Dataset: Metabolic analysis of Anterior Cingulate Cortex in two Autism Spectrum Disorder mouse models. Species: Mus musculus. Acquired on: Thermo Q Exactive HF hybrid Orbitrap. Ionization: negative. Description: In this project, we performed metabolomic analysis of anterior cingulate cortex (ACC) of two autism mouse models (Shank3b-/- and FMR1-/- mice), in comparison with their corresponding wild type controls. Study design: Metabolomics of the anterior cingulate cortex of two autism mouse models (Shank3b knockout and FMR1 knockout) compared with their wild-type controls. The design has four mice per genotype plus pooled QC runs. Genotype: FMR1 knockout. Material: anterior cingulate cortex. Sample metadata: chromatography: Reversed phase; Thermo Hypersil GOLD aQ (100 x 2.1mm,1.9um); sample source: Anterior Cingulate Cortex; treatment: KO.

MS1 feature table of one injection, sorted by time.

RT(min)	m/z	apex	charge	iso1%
0.31	172.9585	3.0e5	-	-
0.33	132.9240	1.4e5	-	-
0.33	127.0019	1.0e5	-	-
0.34	116.9290	1.2e6	-	-
0.34	164.8960	8.0e5	-	-
0.34	161.8946	7.7e5	-	-
0.34	115.9212	6.9e5	-	-
0.34	158.8938	6.8e5	-	-
0.34	235.9744	5.9e5	-	-
0.34	234.9765	4.1e5	-	-
0.34	236.9719	1.5e5	-	-
0.34	117.9292	1.1e5	-	-
0.35	101.0611	4.6e5	-	-
0.35	145.0320	1.4e5	-	-
0.37	116.9289	4.5e5	-	-
0.37	141.0175	1.7e5	-	-
0.37	115.9211	1.2e5	-	-
0.40	101.0611	2.9e5	-	-
0.45	162.8940	1.6e5	-	-
0.45	159.8943	1.1e5	-	-
0.47	116.9290	1.3e6	-	-
0.47	162.8941	6.9e5	-	-
0.47	160.8933	4.7e5	-	-
0.47	159.8944	4.5e5	-	-
0.47	156.8954	4.1e5	-	-
0.47	115.9212	3.5e5	-	-
0.47	161.8946	2.7e5	-	-
0.47	158.8937	2.7e5	-	-
0.47	164.8960	2.6e5	-	-
0.47	117.9292	1.4e5	-	-
0.51	160.8925	5.7e5	-	-
0.51	204.9047	1.1e6	-	-
0.51	202.9041	7.3e5	-	-
0.51	201.9051	7.0e5	-	-
0.51	198.9060	6.0e5	-	-
0.51	206.9068	4.3e5	-	-
0.51	200.9042	4.2e5	-	-
0.51	203.9054	3.9e5	-	-
0.52	218.0318	7.8e5	-	-
0.52	219.0279	6.1e5	-	-
0.52	159.9396	5.4e5	-	-
0.52	118.9246	5.3e5	-	-
0.52	141.9291	4.0e5	-	-
0.52	200.8594	2.8e5	-	-
0.52	143.9255	1.6e5	-	-
0.52	176.9096	1.5e5	-	-
0.52	126.9305	1.3e5	-	-
0.52	179.0146	1.2e5	-	-
0.52	303.2338	1.1e5	-	-
0.52	192.9656	1.0e6	-	-
0.52	218.9589	6.4e5	-	-
0.52	106.9189	5.1e5	-	-
0.52	279.8326	2.4e5	-	-
0.54	209.9485	1.9e5	-	-
0.54	232.9758	1.5e5	-	-
0.54	127.0018	1.4e5	-	-
0.54	100.9340	1.1e6	-	-
0.54	132.9239	8.7e5	-	-
0.54	113.9266	5.2e5	-	-
0.54	342.9024	4.1e5	-	-
0.54	100.9263	4.0e5	-	-
0.54	117.9196	3.9e5	-	-
0.54	115.0768	3.0e5	-	-
0.54	408.8321	2.6e5	-	-
0.54	210.9220	2.0e5	-	-
0.54	370.7926	1.9e5	-	-
0.54	303.9616	1.8e5	-	-
0.54	344.8976	1.7e5	-	-
0.54	399.9806	1.7e5	-	-
0.54	217.9609	1.5e5	-	-
0.54	470.8828	1.4e5	-	-
0.54	393.9638	1.4e5	-	-
0.54	259.9998	1.3e5	-	-
0.54	131.9448	1.2e5	-	-
0.54	151.8987	1.2e5	-	-
0.54	188.8802	1.1e5	-	-
0.54	398.9829	1.1e5	-	-
0.56	211.9198	1.1e6	-	-
0.56	233.8677	9.2e5	-	-
0.56	117.9291	8.5e5	-	-
0.56	234.9087	4.9e5	-	-
0.56	232.8701	4.5e5	-	-
0.56	217.0035	3.2e5	-	-
0.56	450.8979	2.9e5	-	-
0.56	406.8903	2.6e5	1	41
0.56	434.8852	2.3e5	-	-
0.56	433.8874	2.3e5	-	-
0.56	167.9300	2.2e5	-	-
0.56	169.9092	2.1e5	-	-
0.56	353.9440	1.8e5	-	-
0.56	210.9317	1.6e5	-	-
0.56	184.8962	1.6e5	-	-
0.56	234.8659	1.5e5	-	-
0.56	245.9841	1.3e5	-	-
0.56	272.9390	1.3e5	-	-
0.56	347.8773	1.3e5	-	-
0.56	435.8829	1.2e5	-	-
0.56	257.9255	1.2e5	-	-
0.56	469.8850	1.1e5	-	-
0.56	213.9090	1.0e5	-	-
0.57	229.9304	3.3e5	-	-
0.57	236.0437	3.0e5	-	-
0.57	235.0369	1.1e5	-	-
0.61	146.0252	8.8e5	1	8
0.61	235.0445	2.2e5	-	-
0.65	143.1082	2.1e5	-	-
0.66	236.0366	2.9e5	-	-
0.66	129.0925	1.7e5	-	-
0.67	235.0444	1.6e5	-	-
0.68	135.0456	1.1e5	-	-
0.75	204.0306	5.3e5	-	-
0.75	171.0205	2.2e5	-	-
0.75	235.9116	2.1e5	-	-
0.75	234.9140	1.3e5	-	-
0.76	236.0356	1.8e5	-	-
0.76	185.1550	1.1e5	-	-
0.78	235.9084	2.7e5	-	-
0.78	234.9110	1.7e5	-	-
0.80	235.0382	1.4e5	-	-
0.82	255.2274	1.4e5	-	-
0.82	241.2176	1.1e5	-	-
0.82	253.2180	1.1e5	-	-
0.83	235.0420	1.6e5	-	-
0.85	111.0204	1.7e5	-	-
0.85	236.0434	1.7e5	-	-
0.85	280.2369	1.4e5	-	-
0.85	235.9059	2.0e5	-	-
0.85	234.9085	1.2e5	-	-
0.90	215.0104	5.4e5	-	-
0.91	235.9102	2.7e5	-	-
0.91	282.2526	1.6e5	-	-
0.91	234.9127	1.6e5	-	-
0.91	236.0349	1.3e5	-	-
0.92	235.9050	2.0e5	-	-
0.92	229.0260	1.8e5	-	-
0.93	285.8885	1.3e5	-	-
0.98	235.0379	1.2e5	-	-
1.01	235.9086	2.6e5	-	-
1.01	234.9111	1.6e5	-	-
1.01	201.0259	6.1e5	1	12
1.01	116.9066	1.1e5	-	-
1.01	124.0408	2.2e5	-	-
1.02	235.9127	1.6e5	-	-
1.03	255.2275	1.4e5	-	-
1.03	287.9949	2.1e5	-	-
1.04	240.0518	1.9e5	1	15
1.04	376.9797	1.5e5	1	21
1.04	285.2715	1.4e5	-	-
1.04	235.0382	1.2e5	-	-
1.05	320.0631	7.8e5	1	13
1.05	302.0525	5.4e5	-	-
1.06	118.9246	3.2e5	-	-
1.06	240.9092	1.8e5	-	-
1.07	117.9291	1.1e6	1	8
1.07	216.8542	1.0e6	-	-
1.07	238.9132	9.9e5	-	-
1.07	159.9396	7.3e5	-	-
1.07	404.1321	5.2e5	1	15
1.07	114.9344	4.3e5	-	-
1.07	316.8908	3.3e5	1	23
1.07	118.9273	3.0e5	-	-
1.07	195.9062	2.8e5	-	-
1.07	217.8543	2.4e5	-	-
1.07	237.9169	2.3e5	-	-
1.07	239.9132	2.2e5	-	-
1.07	240.8712	1.7e5	-	-
1.07	419.0251	1.5e5	-	-
1.07	454.9308	1.2e5	-	-
1.07	214.8600	1.2e5	-	-
1.07	512.8463	1.1e5	-	-
1.07	422.0885	1.1e5	-	-
1.08	360.0017	1.3e6	1	10
1.08	394.9091	8.4e5	-	-
1.08	360.9714	4.4e5	-	-
1.08	325.0661	4.0e5	-	-
1.08	396.9040	3.0e5	-	-
1.08	289.0684	2.4e5	-	-
1.08	271.0577	2.1e5	-	-
1.08	199.0017	1.7e5	-	-
1.08	390.1162	1.6e5	-	-
1.08	226.0361	1.5e5	-	-
1.08	156.9450	1.5e5	-	-
1.08	445.8820	1.2e5	-	-
1.08	376.1006	1.2e5	-	-
1.08	540.8391	1.1e5	-	-
1.08	438.9148	1.1e5	-	-
1.09	217.0166	1.0e6	-	-
1.09	202.9500	9.7e5	-	-
1.09	365.8736	9.4e5	1	25
1.09	495.8853	8.8e5	-	-
1.09	496.8830	8.4e5	-	-
1.09	362.8809	8.1e5	-	-
1.09	328.9432	7.7e5	-	-
1.09	551.0312	6.4e5	-	-
1.09	308.9786	5.9e5	-	-
1.09	552.0301	5.5e5	1	56
1.09	211.0017	5.1e5	-	-
1.09	438.9672	4.9e5	-	-
1.09	320.9789	4.7e5	-	-
1.09	329.9408	4.6e5	-	-
